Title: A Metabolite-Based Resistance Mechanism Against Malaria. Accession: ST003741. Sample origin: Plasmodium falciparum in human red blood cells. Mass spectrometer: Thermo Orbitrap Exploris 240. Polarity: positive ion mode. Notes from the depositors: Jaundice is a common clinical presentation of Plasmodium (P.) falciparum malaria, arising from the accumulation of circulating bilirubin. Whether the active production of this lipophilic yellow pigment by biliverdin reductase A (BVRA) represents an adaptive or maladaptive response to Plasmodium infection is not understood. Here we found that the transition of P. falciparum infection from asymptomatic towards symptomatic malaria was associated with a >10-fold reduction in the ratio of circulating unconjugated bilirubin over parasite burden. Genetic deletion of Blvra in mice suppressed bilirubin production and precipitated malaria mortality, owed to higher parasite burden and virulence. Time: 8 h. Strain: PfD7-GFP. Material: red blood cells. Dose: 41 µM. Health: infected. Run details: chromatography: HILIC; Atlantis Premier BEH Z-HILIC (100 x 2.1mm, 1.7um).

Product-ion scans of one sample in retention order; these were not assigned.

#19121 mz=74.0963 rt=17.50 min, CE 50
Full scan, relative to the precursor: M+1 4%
46.065 101
74.096 999

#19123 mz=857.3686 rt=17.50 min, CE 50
413.247 824
417.713 867
429.118 844
524.649 907
547.006 771
574.281 865
620.028 786
659.120 999
686.584 875
740.466 909
751.855 921
756.182 752
785.533 737
794.628 729

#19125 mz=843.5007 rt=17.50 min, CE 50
844.664 999
1054.551 705
1350.691 839

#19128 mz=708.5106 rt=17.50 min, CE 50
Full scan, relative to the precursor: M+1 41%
327.080 689
340.734 171
383.141 502
439.207 410
447.506 189
495.263 999
551.327 770
563.735 193
607.396 247

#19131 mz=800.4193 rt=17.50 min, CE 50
84.081 890
110.071 999
116.945 379
183.205 342
266.123 388

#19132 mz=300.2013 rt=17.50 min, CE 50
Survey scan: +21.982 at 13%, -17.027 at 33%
58.712 750
144.496 921
148.487 735
199.471 746
228.429 999

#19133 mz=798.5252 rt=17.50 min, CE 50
86.096 880
90.853 469
110.071 999
128.545 507
247.683 462

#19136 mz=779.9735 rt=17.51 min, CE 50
403.364 667
451.452 693
459.477 708
472.019 863
498.938 809
507.072 677
523.118 769
585.732 912
668.702 703
693.942 999
728.511 721
733.963 818
743.825 872

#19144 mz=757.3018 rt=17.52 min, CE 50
621.906 931
668.185 999

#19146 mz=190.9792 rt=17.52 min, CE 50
44.290 449
46.157 396
46.761 400
105.963 999

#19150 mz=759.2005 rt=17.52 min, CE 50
86.096 434
110.071 999
222.191 327
223.916 327
266.782 289
582.925 313

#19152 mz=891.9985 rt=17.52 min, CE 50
110.071 999
129.103 330
152.809 250
220.963 233
384.151 271
705.457 277

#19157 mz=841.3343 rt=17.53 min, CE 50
883.111 996
1043.095 999

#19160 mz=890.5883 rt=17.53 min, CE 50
803.425 999

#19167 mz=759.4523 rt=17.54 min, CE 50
84.081 620
86.096 499
110.071 999
122.900 323
569.769 350
637.343 336

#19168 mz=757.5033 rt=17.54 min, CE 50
84.081 378
86.097 629
110.071 999
156.980 326
409.210 290

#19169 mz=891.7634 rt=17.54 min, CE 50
110.071 999
120.081 477
139.145 385
159.894 425
226.910 407
241.865 370
322.179 392
368.711 372

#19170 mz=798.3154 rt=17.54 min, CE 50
115.529 999
250.245 771
469.207 786

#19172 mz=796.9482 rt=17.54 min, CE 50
402.754 999
493.993 849

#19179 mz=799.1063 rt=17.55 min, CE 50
110.071 999
132.603 319
353.469 349
492.259 309

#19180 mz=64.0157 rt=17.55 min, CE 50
44.990 947
52.131 991
53.311 999
54.236 843

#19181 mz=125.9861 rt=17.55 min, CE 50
41.950 686
42.531 610
48.282 575
63.103 602
108.044 999

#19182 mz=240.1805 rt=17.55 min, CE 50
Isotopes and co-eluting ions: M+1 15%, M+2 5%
75.898 928
107.886 964
117.153 915
156.147 983
204.772 999

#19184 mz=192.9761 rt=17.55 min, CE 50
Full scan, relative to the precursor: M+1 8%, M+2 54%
47.917 569
73.776 662
107.960 999
118.437 734
118.499 585
129.898 540
139.224 572
185.614 620

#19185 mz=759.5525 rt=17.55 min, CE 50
485.564 999
672.198 883

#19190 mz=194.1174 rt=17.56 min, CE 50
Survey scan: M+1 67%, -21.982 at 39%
58.065 364
107.049 188
135.044 999
188.096 82
194.117 602

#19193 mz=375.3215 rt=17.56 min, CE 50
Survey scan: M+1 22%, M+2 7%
56.395 795
58.313 735
66.810 821
82.856 999
138.580 952

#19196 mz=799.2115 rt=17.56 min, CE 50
84.081 619
110.071 999
278.226 384
507.890 355
585.718 386

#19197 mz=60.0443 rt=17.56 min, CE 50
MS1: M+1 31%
42.034 17
43.018 332
60.044 999

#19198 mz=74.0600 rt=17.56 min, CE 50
46.065 999

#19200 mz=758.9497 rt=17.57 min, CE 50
150.979 847
244.104 999
532.805 886
651.735 995

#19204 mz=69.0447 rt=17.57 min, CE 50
40.886 117
40.989 118
45.434 113
54.562 116
65.284 117
69.045 999

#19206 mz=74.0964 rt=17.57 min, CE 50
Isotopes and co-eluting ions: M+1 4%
46.065 104
74.096 999

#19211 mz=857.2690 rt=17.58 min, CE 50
1103.165 926
3818.851 999

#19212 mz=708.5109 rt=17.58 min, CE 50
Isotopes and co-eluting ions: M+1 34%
150.176 158
222.118 169
251.048 190
327.078 810
358.167 153
383.141 758
439.204 657
495.266 999
551.327 887
607.393 379

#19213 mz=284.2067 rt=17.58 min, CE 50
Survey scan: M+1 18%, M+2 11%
67.588 841
141.076 850
251.920 999
259.587 903

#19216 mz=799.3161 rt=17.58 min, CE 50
88.891 391
110.071 999
177.881 347
233.774 340
372.208 415
655.632 395

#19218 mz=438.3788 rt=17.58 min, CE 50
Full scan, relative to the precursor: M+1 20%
54.299 878
107.835 838
118.653 862
135.723 999
174.919 839
204.649 820

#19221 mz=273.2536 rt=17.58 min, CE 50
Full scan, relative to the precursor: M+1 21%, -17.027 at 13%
52.576 508
58.822 539
133.444 716
180.081 999
211.384 608
222.444 646

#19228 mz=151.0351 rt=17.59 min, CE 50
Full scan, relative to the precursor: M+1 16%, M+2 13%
42.013 254
45.033 999
61.990 220
68.982 426
82.014 361
86.993 364
100.024 260
110.009 313
128.019 445

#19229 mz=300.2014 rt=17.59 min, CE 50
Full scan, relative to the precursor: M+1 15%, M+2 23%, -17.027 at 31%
70.024 953
85.039 959
94.066 914
256.918 999

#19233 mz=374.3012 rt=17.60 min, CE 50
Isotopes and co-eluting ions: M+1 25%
54.666 969
105.643 999
150.960 893
151.363 939
200.051 906

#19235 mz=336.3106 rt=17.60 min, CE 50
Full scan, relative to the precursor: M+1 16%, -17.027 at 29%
50.957 999
56.350 745
69.532 878
201.637 834
215.496 807

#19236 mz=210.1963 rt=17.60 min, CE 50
53.051 936
151.040 999
199.940 878

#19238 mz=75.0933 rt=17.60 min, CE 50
46.065 981
47.068 999

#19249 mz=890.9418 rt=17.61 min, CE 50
404.689 952
446.253 877
453.127 805
481.713 808
524.019 920
537.064 919
547.656 999
547.772 814
565.492 947
566.912 927
670.421 812
687.562 825
707.401 927
809.049 848

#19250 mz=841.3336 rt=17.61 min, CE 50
110.071 999
129.103 615
137.625 483
214.343 487
221.423 504
267.683 500
319.621 520
353.708 515

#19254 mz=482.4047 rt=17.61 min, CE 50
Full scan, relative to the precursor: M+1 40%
59.604 851
66.865 934
69.747 823
76.120 924
83.060 999
137.585 934
226.334 907
274.700 885

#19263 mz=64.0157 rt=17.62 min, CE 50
50.187 999
51.220 969
53.908 989

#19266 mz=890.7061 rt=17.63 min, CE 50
149.326 942
240.951 999
262.871 986

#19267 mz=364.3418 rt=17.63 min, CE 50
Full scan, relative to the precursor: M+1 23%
56.714 959
74.682 850
77.023 828
215.736 999
229.727 858
248.817 998

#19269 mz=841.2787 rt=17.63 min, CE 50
118.488 900
147.350 999
171.555 976
232.468 995
717.345 976

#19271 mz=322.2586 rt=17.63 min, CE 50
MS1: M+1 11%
93.291 785
95.200 903
96.343 930
110.768 822
123.087 999

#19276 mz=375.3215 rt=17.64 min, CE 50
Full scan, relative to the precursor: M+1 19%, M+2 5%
66.123 662
92.797 799
94.362 999
188.758 810
305.620 786
306.294 908

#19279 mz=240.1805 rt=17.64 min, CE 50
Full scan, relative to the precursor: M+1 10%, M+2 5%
52.874 939
86.419 913
117.088 874
123.268 951
157.304 991
179.414 933
189.494 999

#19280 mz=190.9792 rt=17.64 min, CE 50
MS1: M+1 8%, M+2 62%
47.403 499
53.023 472
105.964 999

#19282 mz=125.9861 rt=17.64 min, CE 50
40.645 576
41.099 599
56.612 672
70.271 543
84.819 493
108.045 999

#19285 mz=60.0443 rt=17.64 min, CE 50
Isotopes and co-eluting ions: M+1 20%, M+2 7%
42.034 26
43.018 353
60.044 999

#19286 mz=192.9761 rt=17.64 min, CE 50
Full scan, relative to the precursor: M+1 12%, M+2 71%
56.436 890
57.145 999
104.087 953
141.544 839

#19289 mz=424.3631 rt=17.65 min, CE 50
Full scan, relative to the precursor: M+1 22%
59.991 942
82.572 999
89.059 976
169.481 926

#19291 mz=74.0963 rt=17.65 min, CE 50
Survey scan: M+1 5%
46.065 99
74.096 999

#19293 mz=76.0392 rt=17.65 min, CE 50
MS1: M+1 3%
44.087 354
76.039 999

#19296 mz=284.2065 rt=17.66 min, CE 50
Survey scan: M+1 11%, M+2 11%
90.576 879
184.203 840
196.495 999
207.350 839

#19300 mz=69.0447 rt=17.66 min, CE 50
42.602 103
66.176 102
69.045 999

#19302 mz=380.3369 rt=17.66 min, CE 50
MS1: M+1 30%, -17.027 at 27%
129.833 801
185.816 820
298.752 999
320.291 910

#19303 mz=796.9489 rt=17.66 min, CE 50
91.045 891
245.121 999
400.935 978
528.068 940
722.229 935

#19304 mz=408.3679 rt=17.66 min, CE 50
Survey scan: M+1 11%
56.090 970
86.452 976
185.344 999
185.716 907
203.476 963

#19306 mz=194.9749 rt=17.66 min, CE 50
45.033 999
54.405 155
89.060 397
122.318 159

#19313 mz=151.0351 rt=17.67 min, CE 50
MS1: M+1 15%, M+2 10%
45.034 999
77.906 282
82.014 584
100.024 541
110.008 456
128.020 716
151.035 350

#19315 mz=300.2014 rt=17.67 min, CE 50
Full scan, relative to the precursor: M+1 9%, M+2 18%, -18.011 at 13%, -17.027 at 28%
176.605 827
190.271 999

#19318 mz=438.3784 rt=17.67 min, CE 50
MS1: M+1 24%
67.076 751
290.608 999

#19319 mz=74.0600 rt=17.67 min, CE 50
46.065 999

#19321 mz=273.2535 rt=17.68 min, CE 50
70.725 670
136.220 794
167.074 999

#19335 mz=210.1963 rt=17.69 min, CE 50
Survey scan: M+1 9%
107.859 888
134.105 999

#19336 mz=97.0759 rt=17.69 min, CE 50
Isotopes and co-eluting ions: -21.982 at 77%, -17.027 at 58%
43.091 125
63.352 158
97.076 999

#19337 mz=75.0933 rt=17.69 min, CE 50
42.863 486
46.065 999
47.068 669
47.078 388
52.931 352
52.978 376

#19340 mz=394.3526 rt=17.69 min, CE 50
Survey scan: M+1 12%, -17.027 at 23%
53.793 680
102.802 612
116.709 603
137.048 754
323.255 999

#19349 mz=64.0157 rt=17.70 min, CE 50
64.115 999

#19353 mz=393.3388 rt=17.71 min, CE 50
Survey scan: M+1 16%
92.890 211
193.022 240
246.183 201
250.156 260
280.126 276
322.251 999
326.854 214

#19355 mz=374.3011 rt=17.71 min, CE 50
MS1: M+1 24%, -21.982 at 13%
51.364 971
52.823 955
103.332 999
107.912 815
120.531 899
157.325 888
175.540 925

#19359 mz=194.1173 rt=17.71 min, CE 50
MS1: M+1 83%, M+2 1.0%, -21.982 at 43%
58.065 199
107.049 272
135.044 999
186.836 86
194.117 397

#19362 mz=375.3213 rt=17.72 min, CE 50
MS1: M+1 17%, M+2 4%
69.349 999
77.014 869
148.663 924
158.411 804
223.543 831
240.202 803

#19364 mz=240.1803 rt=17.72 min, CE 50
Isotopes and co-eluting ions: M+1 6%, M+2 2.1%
82.472 871
88.120 855
131.802 999
149.683 852

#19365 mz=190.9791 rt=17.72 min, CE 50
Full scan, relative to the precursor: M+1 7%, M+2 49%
54.740 386
105.963 999
119.818 532
183.479 432

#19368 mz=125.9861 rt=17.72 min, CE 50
42.276 974
51.285 899
113.934 999

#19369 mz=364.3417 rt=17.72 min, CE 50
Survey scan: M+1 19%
95.984 757
108.637 728
111.449 999
189.670 760
320.349 835

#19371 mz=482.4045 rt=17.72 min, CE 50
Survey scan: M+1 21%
108.264 863
167.831 829
173.839 912
233.255 999

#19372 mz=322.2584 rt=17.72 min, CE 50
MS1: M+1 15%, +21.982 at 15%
56.103 836
73.747 897
119.999 829
177.392 995
190.243 999
273.600 889

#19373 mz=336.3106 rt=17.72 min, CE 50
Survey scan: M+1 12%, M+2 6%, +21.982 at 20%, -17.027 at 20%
51.068 979
55.290 999
59.769 988
76.368 938
321.660 884

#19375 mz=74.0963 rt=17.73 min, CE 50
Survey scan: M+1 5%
46.065 105
74.096 999

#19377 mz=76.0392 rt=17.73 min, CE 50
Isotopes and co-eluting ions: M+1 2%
76.039 999
76.094 372
